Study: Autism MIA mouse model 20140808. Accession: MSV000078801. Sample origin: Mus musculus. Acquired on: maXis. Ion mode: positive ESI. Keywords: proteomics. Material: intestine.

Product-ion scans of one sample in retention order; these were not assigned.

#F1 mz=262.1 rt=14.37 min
90.1 23
97.0 26
102.1 28
120.1 25
126.0 27
129.1 25
137.1 29
154.1 28
164.0 24
173.0 27
174.9 25
175.0 33
177.2 27
181.9 23
186.9 28
190.2 24
197.0 26
197.1 23
199.0 27
202.0 25
203.1 28
206.9 32
216.1 26
216.9 23
217.9 35
229.1 26
230.1 26
235.0 31
241.7 23
242.2 26
243.1 100
243.4 23
244.9 25
246.0 32
247.1 30
255.5 26

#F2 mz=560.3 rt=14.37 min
115.1 53
144.1 49
175.1 61
182.9 52
184.1 48
218.6 51
238.6 51
245.5 57
261.6 51
275.7 69
310.2 65
324.3 63
339.2 58
351.9 55
356.2 62
366.2 56
428.2 57
441.7 67
459.7 58
467.2 55
483.6 70
489.8 62
493.1 69
502.3 53
502.7 75
509.9 56
513.2 49
521.0 63
554.5 69
557.3 55
558.3 76
558.6 53
558.8 53
560.3 100
560.5 78
560.7 89

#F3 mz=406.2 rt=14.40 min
61.2 27
114.3 30
120.1 30
126.1 33
129.1 28
133.1 34
147.1 29
156.1 30
213.0 32
217.1 31
287.5 29
288.8 34
296.2 33
325.0 27
332.7 55
337.9 31
341.5 30
348.0 32
349.2 32
356.9 32
360.1 30
361.5 31
365.1 30
366.0 28
370.2 30
374.8 30
381.2 28
386.1 30
397.2 29
402.2 40
403.2 27
403.9 31
404.7 33
406.1 53
406.2 100
406.6 39

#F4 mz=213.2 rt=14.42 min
71.4 21
82.2 30
89.0 22
94.7 22
97.0 25
98.0 32
107.0 29
107.5 25
109.1 31
111.0 22
116.0 51
124.7 24
125.0 48
125.0 22
127.9 31
128.9 23
134.0 100
137.0 22
137.9 21
143.0 91
150.1 22
164.0 23
164.9 29
169.0 26
171.5 22
173.5 27
175.0 25
182.9 39
193.0 22
195.0 25
201.0 26
201.1 23
203.5 26
208.5 23
210.9 23
212.9 27

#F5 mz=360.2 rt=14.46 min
73.9 38
173.1 37
181.1 37
185.1 39
185.2 100
191.1 41
200.1 37
201.2 39
213.2 65
215.1 47
228.1 49
228.1 38
230.9 43
235.7 51
269.5 46
272.5 40
279.2 37
283.9 54
290.8 40
290.9 58
298.4 40
311.0 38
312.6 43
316.0 43
317.1 38
324.9 40
325.2 72
328.5 44
334.2 46
336.9 48
337.6 38
345.2 49
346.0 38
354.2 38
357.2 38
360.0 38

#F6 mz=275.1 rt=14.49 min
91.5 50
120.1 51
130.1 46
132.0 46
133.1 57
144.1 45
145.8 46
149.0 43
157.1 42
158.9 49
162.9 43
163.1 46
171.1 44
180.9 43
181.0 43
183.6 58
187.1 43
189.0 46
189.1 52
199.0 78
201.1 50
205.0 50
213.9 47
226.1 43
228.9 45
230.9 49
235.0 100
236.0 72
236.6 53
241.1 42
248.9 94
258.0 44
259.0 44
260.4 47
262.9 57
270.9 44

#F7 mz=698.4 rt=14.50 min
136.4 39
143.1 46
146.1 39
161.9 39
169.1 41
195.1 45
202.2 40
220.1 41
228.2 46
228.9 43
255.1 47
292.6 52
298.1 46
413.2 36
414.2 39
509.3 38
512.8 37
516.5 46
533.5 38
540.8 37
545.1 47
595.4 53
600.8 39
603.1 44
605.0 37
605.4 38
606.5 39
628.8 43
632.3 39
671.4 35
694.8 40
695.3 37
698.4 48
698.4 49
698.4 100
698.7 47

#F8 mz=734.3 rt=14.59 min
129.1 29
131.1 30
157.3 41
197.0 36
225.1 46
244.1 29
244.1 62
294.4 27
297.2 30
308.1 29
341.2 33
355.2 31
383.2 32
384.1 30
385.1 32
411.8 35
427.2 41
476.6 30
503.6 35
503.9 30
527.8 33
533.0 47
544.8 30
576.8 34
626.5 29
627.3 28
639.0 33
657.1 35
668.0 33
673.3 46
710.3 30
713.3 40
731.9 44
732.4 43
734.3 100
734.4 53

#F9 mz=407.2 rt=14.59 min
118.6 43
129.1 61
136.1 46
147.1 48
154.5 46
190.1 49
213.1 43
221.1 40
235.1 48
241.2 52
243.1 44
253.4 54
274.1 100
275.1 41
276.7 44
285.6 50
298.1 55
313.1 46
313.2 44
328.8 58
332.6 40
341.9 41
351.9 47
352.5 42
359.2 43
366.9 57
384.0 46
389.2 44
396.0 40
397.2 42
400.5 40
401.2 43
404.9 43
405.5 43
407.1 45
407.2 82

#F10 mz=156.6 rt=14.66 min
72.2 35
89.0 41
93.3 31
98.0 38
98.5 37
106.5 30
106.8 25
107.0 32
107.0 31
109.5 39
110.0 34
111.5 38
114.0 36
117.0 33
117.0 31
118.9 28
120.5 36
124.5 40
125.0 46
126.0 31
127.0 29
128.5 36
130.5 33
134.0 47
134.5 43
137.5 34
137.8 41
138.5 53
143.0 98
144.0 17
146.0 29
146.5 37
147.5 100
149.0 31
152.9 26
155.0 34

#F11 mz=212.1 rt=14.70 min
48.6 33
72.3 39
89.0 47
98.0 34
112.0 38
116.0 100
118.5 30
124.8 32
125.0 82
126.0 32
128.0 30
134.0 88
134.5 31
134.9 32
136.5 30
136.9 32
143.0 37
146.5 25
151.0 28
152.9 25
161.0 35
169.0 36
173.0 36
173.0 46
181.6 35
185.0 37
185.5 49
186.0 32
192.5 40
193.1 27
194.0 78
194.4 35
195.9 29
201.1 26
202.1 39
209.0 29

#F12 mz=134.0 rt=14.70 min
62.1 5
79.9 39
80.5 43
88.9 34
89.1 43
90.2 8
98.0 37
112.5 38
116.0 50
116.9 40
125.0 64
125.3 23
134.0 100

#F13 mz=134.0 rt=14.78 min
85.6 26
98.0 41
116.9 17
117.0 34
119.0 23
125.0 65
134.0 100
134.2 15

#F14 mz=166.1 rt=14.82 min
60.9 33
64.8 55
89.0 33
90.8 39
98.0 40
98.5 59
100.4 34
103.1 58
107.0 35
107.5 39
116.0 43
117.0 39
120.1 86
121.0 26
121.1 33
125.0 33
125.9 38
126.0 35
126.0 42
134.0 100
134.1 23
134.5 41
134.9 69
138.9 22
143.0 52
144.0 30
145.5 45
145.5 37
155.0 33
156.0 34
164.0 40
164.0 14
166.1 43

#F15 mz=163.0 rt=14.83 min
86.3 47
116.0 46
116.9 33
120.1 20
125.0 20
126.1 54
133.0 46
134.0 100
134.5 28
137.4 22
139.0 33
143.0 47
143.0 15
143.0 51
144.0 48
145.9 49
146.1 25
155.0 49

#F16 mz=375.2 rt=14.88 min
84.7 51
134.1 41
136.1 46
153.0 46
173.1 43
188.0 40
189.0 40
199.2 67
231.1 43
242.2 47
246.0 40
249.6 49
260.2 43
261.1 42
267.1 46
268.1 52
282.1 44
305.5 46
314.1 43
317.2 62
321.2 45
323.0 53
324.7 42
330.0 41
333.2 41
339.0 46
349.2 41
349.8 56
354.9 73
360.1 50
362.5 43
369.0 60
370.2 44
372.9 59
373.1 58
373.2 100

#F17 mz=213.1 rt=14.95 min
53.1 28
59.9 29
66.7 32
81.6 31
107.0 36
112.0 28
116.0 30
116.5 33
117.0 34
117.1 34
121.1 24
125.0 64
129.0 27
134.0 100
134.5 39
137.0 37
138.1 28
143.0 66
145.5 32
154.9 27
164.0 40
166.5 34
167.0 36
167.9 36
173.0 28
173.5 38
173.5 36
179.0 33
185.1 30
192.9 31
194.1 30
194.9 35
201.0 30
202.1 31
212.9 27
213.0 27

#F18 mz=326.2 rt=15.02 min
45.0 37
67.6 47
87.6 40
110.0 42
110.1 43
126.9 39
131.1 38
135.0 39
166.0 50
169.1 41
174.0 48
177.1 42
183.2 100
185.2 52
194.9 47
195.5 46
212.1 38
229.1 52
231.1 52
232.0 38
246.1 41
259.9 39
261.1 39
276.7 43
282.1 43
287.6 44
290.9 50
292.1 38
292.5 48
298.1 46
299.9 48
300.2 42
300.9 42
304.1 41
315.8 57
326.2 73

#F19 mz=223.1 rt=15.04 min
68.2 20
68.3 20
69.2 19
84.8 20
97.5 23
103.1 45
107.9 23
114.9 21
120.1 91
121.1 19
128.1 19
131.0 20
134.9 44
139.5 24
151.0 19
159.0 19
166.1 100
167.1 20
169.0 23
169.9 19
171.0 20
172.1 20
176.1 30
177.1 21
178.1 21
180.9 23
181.1 19
185.0 40
189.0 22
192.5 26
192.6 23
194.4 19
201.0 20
202.0 27
209.5 20
209.6 27

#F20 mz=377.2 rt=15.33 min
81.0 37
110.1 32
131.1 32
164.0 34
164.1 51
170.1 36
172.0 33
183.1 35
195.1 34
195.6 38
200.0 42
200.1 100
200.4 38
201.1 33
209.6 34
219.1 38
231.1 32
231.4 32
254.9 41
282.1 32
306.1 36
307.4 34
313.6 33
314.4 39
322.2 36
323.2 48
333.6 37
339.4 36
340.1 45
351.9 35
352.9 32
354.9 34
358.1 32
362.2 35
364.7 38
369.8 40

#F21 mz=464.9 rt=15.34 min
112.1 64
115.0 82
116.1 100
130.1 78
143.7 65
161.1 66
173.1 69
243.1 66
252.1 61
282.1 65
283.0 61
285.4 62
298.2 86
300.9 68
319.4 81
321.4 60
334.0 81
360.9 73
363.2 60
373.0 62
374.2 65
379.2 66
397.3 70
399.2 66
408.2 74
413.0 65
422.6 78
422.8 65
428.9 83
449.2 61
458.8 68
462.2 83
462.3 94
462.7 65
463.2 82
463.2 70

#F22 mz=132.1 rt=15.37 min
82.5 27
91.7 29
104.4 4
107.0 55
110.0 35
110.5 4
112.0 36
117.1 10
125.0 53
130.0 29
130.1 37
130.2 100
132.1 54

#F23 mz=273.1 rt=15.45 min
45.2 49
114.1 36
122.1 48
130.1 46
149.4 53
159.0 42
168.1 34
184.0 34
188.9 38
191.4 33
193.0 33
193.0 34
198.9 42
199.1 39
206.1 36
207.9 33
209.0 36
216.9 66
224.9 36
229.1 45
235.0 91
235.4 43
237.1 34
240.0 33
241.0 39
245.9 47
246.1 41
249.0 42
249.9 39
256.9 36
258.0 32
269.9 47
269.9 56
270.9 34
271.1 38
273.1 100

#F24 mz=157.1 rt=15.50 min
53.3 38
64.4 47
88.9 26
89.5 47
98.0 29
103.3 34
107.0 46
107.0 73
108.7 26
114.0 29
116.0 43
117.0 36
117.2 16
125.0 100
129.1 40
133.5 44
134.0 90
134.5 39
134.9 30
135.0 43
136.0 25
136.5 43
139.0 50
140.0 37
142.9 40
143.0 36
143.2 12
143.7 12
143.9 43
144.0 72
144.1 13
144.3 12
144.6 36
146.0 51
149.0 26
157.0 47

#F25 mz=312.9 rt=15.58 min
47.0 49
176.0 43
178.5 40
182.6 36
187.5 40
188.1 42
191.0 32
198.0 39
213.6 37
216.9 41
217.9 34
226.1 32
226.2 31
230.9 32
234.4 38
237.9 44
249.9 40
254.5 39
258.9 39
269.6 33
271.0 35
274.1 32
276.6 49
276.9 78
278.9 32
279.0 36
279.9 37
281.1 31
288.9 34
289.9 43
290.1 34
294.9 100
296.9 49
297.9 34
298.1 34
312.9 71

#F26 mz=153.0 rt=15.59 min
98.2 15
110.0 29
113.0 35
116.0 32
116.9 23
128.0 22
134.9 100
135.0 65
138.9 20
142.0 28
151.1 27
153.0 71

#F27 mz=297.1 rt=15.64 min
51.2 34
66.0 51
86.0 37
94.5 54
101.1 50
120.1 50
121.1 72
137.1 48
150.0 67
150.1 48
158.1 35
158.9 37
160.2 47
184.9 35
186.9 53
191.0 36
194.4 56
196.1 47
198.9 40
202.9 51
225.0 43
231.4 46
232.9 40
236.0 37
240.0 38
245.0 40
248.6 47
248.9 58
251.9 42
253.3 45
263.8 53
275.6 45
277.6 37
287.1 41
296.9 36
297.1 100

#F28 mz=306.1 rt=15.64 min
111.3 30
131.4 32
140.0 30
144.1 26
145.3 28
146.1 34
148.1 27
153.1 30
171.1 27
175.1 27
185.9 39
188.1 100
197.0 36
197.1 50
198.1 30
205.1 83
209.9 29
228.1 46
238.0 27
239.8 39
241.1 28
244.8 33
251.9 40
256.0 31
260.1 28
261.0 37
262.9 30
266.4 48
269.1 37
269.4 33
269.9 41
273.5 41
283.1 27
291.4 39
304.2 41
306.1 52

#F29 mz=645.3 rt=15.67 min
103.1 31
160.0 33
161.9 29
166.0 28
199.1 29
203.1 30
213.1 28
215.1 48
229.2 53
247.2 28
258.1 32
259.1 48
288.1 32
310.3 29
342.1 47
397.7 32
425.2 29
431.2 100
432.2 43
432.2 30
452.2 33
517.8 42
544.8 37
545.7 30
550.8 37
551.0 32
561.3 31
570.6 30
593.0 32
594.1 29
597.6 39
630.6 33
639.3 29
641.0 34
642.0 34
645.6 37

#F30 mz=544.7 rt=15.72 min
124.7 43
129.1 39
134.1 43
136.1 39
143.0 43
172.1 46
187.1 49
203.1 68
229.1 39
267.2 43
325.2 40
325.7 40
373.6 46
379.6 39
389.6 40
404.7 54
411.0 46
424.7 57
441.2 42
443.7 80
475.9 43
480.0 42
489.2 51
498.5 39
499.0 40
500.2 44
500.5 39
500.7 100
510.9 39
512.3 44
524.6 42
529.3 42
538.5 61
541.6 41
542.0 46
542.8 42
